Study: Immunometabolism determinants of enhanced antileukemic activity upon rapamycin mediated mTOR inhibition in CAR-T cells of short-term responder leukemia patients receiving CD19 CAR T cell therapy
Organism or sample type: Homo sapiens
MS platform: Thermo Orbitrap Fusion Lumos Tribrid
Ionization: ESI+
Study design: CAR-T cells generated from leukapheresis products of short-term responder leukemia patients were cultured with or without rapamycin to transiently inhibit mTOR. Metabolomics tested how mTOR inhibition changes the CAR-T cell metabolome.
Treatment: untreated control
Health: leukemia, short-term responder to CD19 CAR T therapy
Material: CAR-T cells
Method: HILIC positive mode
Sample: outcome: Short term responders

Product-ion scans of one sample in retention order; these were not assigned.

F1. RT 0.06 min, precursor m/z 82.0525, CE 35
moz = [40.9612, 41.0385, 42.0338, 74.9903, 57.0678]
relInt = [1000, 585, 570, 344, 314]

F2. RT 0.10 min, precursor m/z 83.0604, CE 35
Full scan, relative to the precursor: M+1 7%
moz = [42.0337]
relInt = [1000]

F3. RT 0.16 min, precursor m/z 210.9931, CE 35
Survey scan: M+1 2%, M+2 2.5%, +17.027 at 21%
moz = [43.0178, 95.0852, 55.0541, 81.0697, 63.8844, 79.0540]
relInt = [1000, 548, 534, 472, 289, 283]

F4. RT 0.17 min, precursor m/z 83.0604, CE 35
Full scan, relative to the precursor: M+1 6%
moz = [42.0337]
relInt = [1000]

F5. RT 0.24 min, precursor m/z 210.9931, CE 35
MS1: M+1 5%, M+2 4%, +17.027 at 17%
moz = [43.0177, 81.0696, 55.0540, 109.1011, 85.9452, 67.0541, 59.0599, 90.9458, 205.0725, 63.9118]
relInt = [1000, 849, 583, 501, 445, 418, 381, 329, 321, 310]

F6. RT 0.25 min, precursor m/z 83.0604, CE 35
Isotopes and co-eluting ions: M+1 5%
moz = [42.0337]
relInt = [1000]

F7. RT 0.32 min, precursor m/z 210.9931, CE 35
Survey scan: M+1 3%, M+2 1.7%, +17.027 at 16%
moz = [43.0177, 67.0540, 95.0855, 55.0541, 79.9757, 81.0698, 165.1248]
relInt = [1000, 692, 681, 555, 320, 316, 313]

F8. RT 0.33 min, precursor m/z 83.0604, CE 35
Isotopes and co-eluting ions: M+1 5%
moz = [42.0337]
relInt = [1000]

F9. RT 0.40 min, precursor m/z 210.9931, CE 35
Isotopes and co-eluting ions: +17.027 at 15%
moz = [43.0177, 55.0540, 69.0697, 81.0697, 67.0542, 206.7984, 95.0855, 109.1011, 140.9913, 53.9121]
relInt = [1000, 469, 434, 407, 394, 370, 348, 347, 281, 269]

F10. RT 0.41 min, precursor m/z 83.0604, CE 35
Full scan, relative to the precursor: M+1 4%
moz = [42.0337]
relInt = [1000]

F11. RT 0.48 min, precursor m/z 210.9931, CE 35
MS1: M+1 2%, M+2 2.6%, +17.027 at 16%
moz = [81.0697, 43.0177, 67.0540, 146.8924, 91.0097, 74.8794, 41.0384]
relInt = [1000, 970, 402, 364, 338, 338, 333]

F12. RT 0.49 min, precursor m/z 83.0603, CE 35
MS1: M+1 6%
moz = [42.0337]
relInt = [1000]
